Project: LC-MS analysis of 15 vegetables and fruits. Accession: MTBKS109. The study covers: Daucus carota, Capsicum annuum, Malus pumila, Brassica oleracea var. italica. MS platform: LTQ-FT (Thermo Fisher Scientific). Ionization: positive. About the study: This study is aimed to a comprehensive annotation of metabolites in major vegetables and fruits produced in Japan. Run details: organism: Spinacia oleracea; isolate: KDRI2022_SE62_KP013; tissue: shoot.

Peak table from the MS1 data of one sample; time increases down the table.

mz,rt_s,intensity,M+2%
357.118,2300,6.1e4,-
846.079,2305,1.1e5,-
612.643,2310,1.8e5,-
959.674,2310,9.1e4,-
788.975,2310,8.5e4,-
221.081,2310,6.7e4,-
1124.116,2310,6.5e4,-
843.091,2315,1.8e5,-
750.204,2315,1.5e5,-
671.960,2315,1.4e5,-
674.480,2315,1.3e5,-
610.564,2315,1.1e5,-
748.639,2319,1.7e5,-
962.242,2319,1.0e5,-
751.774,2319,1.0e5,-
745.534,2319,8.3e4,-
615.792,2319,8.0e4,-
1155.090,2324,1.8e5,-
339.107,2329,1.5e5,-
499.121,2329,1.2e5,-
307.092,2329,7.7e4,-
502.265,2329,7.3e4,-
357.118,2329,6.2e4,-
965.262,2332,1.5e5,-
521.224,2332,7.8e4,-
539.234,2332,7.3e4,-
683.273,2332,7.2e4,-
701.288,2332,6.9e4,-
835.398,2332,5.7e4,-
1111.314,2335,1.8e5,-
623.210,2335,7.4e4,-
1120.071,2335,1.9e4,-
514.745,2338,5.1e4,-
1113.319,2338,3.6e4,-
337.688,2341,5.5e4,-
430.228,2341,4.0e4,-
375.149,2341,2.3e4,-
379.100,2341,1.6e4,-
846.061,2341,1.6e4,-
195.065,2344,1.2e5,-
817.240,2344,1.2e5,-
304.166,2344,4.9e4,-
547.239,2344,3.2e4,-
374.229,2344,2.9e4,-
177.055,2344,2.9e4,-
236.091,2344,2.5e4,-
784.375,2344,2.3e4,-
979.272,2346,1.7e5,-
665.243,2346,1.1e5,-
432.259,2348,1.5e5,-
465.234,2348,9.5e4,-
404.227,2348,7.1e4,-
207.138,2348,4.9e4,-
697.160,2348,4.0e4,-
425.156,2348,4.0e4,-
257.149,2348,2.7e4,-
651.064,2348,2.6e4,-
1044.048,2348,1.8e4,-
949.009,2351,7.6e4,-
400.217,2351,4.9e4,-
225.148,2351,4.6e4,-
715.765,2351,1.5e4,-
1097.301,2356,1.7e5,-
839.682,2356,1.5e5,-
706.631,2356,7.6e4,-
647.749,2356,7.3e4,-
598.080,2356,4.5e4,-
647.498,2356,4.0e4,-
715.866,2356,2.4e4,-
1059.830,2362,1.7e5,-
706.724,2362,9.0e4,-
971.238,2362,6.6e4,-
479.301,2362,5.8e4,-
461.290,2362,5.6e4,-
647.584,2362,3.8e4,-
597.922,2362,1.7e4,-
392.219,2362,1.6e4,-
374.145,2366,1.4e5,-
641.218,2366,1.2e5,-
706.549,2366,9.4e4,-
390.255,2366,5.6e4,-
402.176,2366,5.4e4,-
647.666,2366,4.6e4,-
1236.151,2366,2.9e4,-
624.212,2366,2.7e4,-
321.144,2366,2.2e4,-
391.283,2366,1.5e4,-
680.224,2368,4.5e4,-
344.696,2368,4.5e4,-
373.127,2368,4.0e4,-
570.220,2368,3.5e4,-
280.082,2368,3.5e4,-
446.165,2368,3.1e4,-
648.085,2368,1.5e4,-
829.105,2371,1.9e5,-
828.856,2371,1.8e5,-
580.259,2371,9.4e4,-
982.363,2371,6.2e4,-
982.701,2371,5.4e4,-
601.189,2371,4.6e4,-
803.407,2371,2.0e4,-
1208.179,2376,1.9e5,-
1209.176,2376,1.2e5,-
249.206,2376,1.5e4,-
599.210,2381,9.8e4,-
483.197,2381,6.0e4,-
575.236,2381,4.0e4,-
471.150,2381,3.9e4,-
506.189,2386,2.2e4,-
918.132,2391,1.2e5,-
538.287,2391,8.3e4,-
714.373,2396,1.2e5,-
793.639,2396,1.1e5,-
714.172,2396,9.1e4,-
494.160,2396,7.6e4,-
649.612,2396,7.5e4,-
649.428,2396,6.2e4,-
517.228,2396,3.9e4,-
371.206,2396,3.2e4,-
649.337,2396,3.1e4,-
649.246,2396,2.6e4,-
209.154,2396,2.2e4,-
714.473,2401,9.5e4,-
649.522,2401,9.2e4,-
714.570,2401,6.4e4,-
595.390,2401,3.0e4,-
540.340,2406,4.3e4,-
888.897,2413,1.2e5,-
374.228,2413,7.4e4,-
786.280,2413,5.0e4,-
825.204,2417,7.5e4,-
360.213,2417,5.7e4,-
507.295,2417,4.3e4,-
959.672,2417,3.4e4,-
670.707,2417,2.9e4,-
749.419,2417,1.9e4,-
509.130,2421,1.8e5,-
848.285,2421,1.5e5,-
610.272,2421,1.3e5,-
269.138,2421,1.1e5,-
564.304,2421,8.2e4,-
802.968,2421,8.1e4,-
803.533,2421,7.1e4,-
251.128,2421,7.0e4,-
830.190,2421,5.3e4,-
962.243,2421,5.1e4,-
686.221,2421,4.9e4,-
803.592,2421,4.2e4,-
491.211,2421,4.1e4,-
674.192,2421,4.0e4,-
847.064,2421,3.1e4,-
804.467,2421,3.1e4,-
1124.101,2421,2.8e4,-
233.118,2421,2.7e4,-
839.164,2421,2.5e4,-
841.186,2424,1.4e5,-
536.271,2424,1.1e5,-
909.233,2424,9.5e4,-
789.215,2424,8.8e4,-
745.539,2424,2.0e4,-
849.700,2424,1.6e4,-
495.114,2427,5.0e4,-
623.198,2427,4.9e4,-
967.420,2427,3.5e4,-
754.256,2427,3.1e4,-
1122.339,2427,1.7e4,-
333.061,2432,1.7e5,-
885.376,2432,8.2e4,-
695.124,2432,5.5e4,-
1006.037,2432,5.1e4,-
1005.375,2432,4.5e4,-
537.208,2435,1.7e5,-
609.210,2435,3.7e4,-
445.169,2435,3.4e4,-
663.170,2435,3.2e4,-
544.260,2438,1.5e5,-
982.364,2438,4.9e4,-
983.370,2438,4.8e4,-
265.092,2438,3.3e4,-
643.241,2438,3.3e4,-
938.345,2438,2.6e4,-
323.087,2438,1.9e4,-
540.810,2440,1.3e5,-
593.244,2440,9.2e4,-
492.209,2440,5.1e4,-
339.107,2440,4.5e4,-
302.207,2440,4.0e4,-
349.139,2440,3.7e4,-
611.272,2440,3.6e4,-
631.199,2440,2.6e4,-
431.191,2440,2.6e4,-
592.296,2440,2.5e4,-
946.418,2440,2.0e4,-
407.145,2440,1.8e4,-
951.239,2443,1.2e5,-
357.118,2443,6.9e4,-
657.384,2443,4.0e4,-
520.237,2443,2.5e4,-
389.217,2446,4.3e4,-
519.236,2446,3.0e4,-
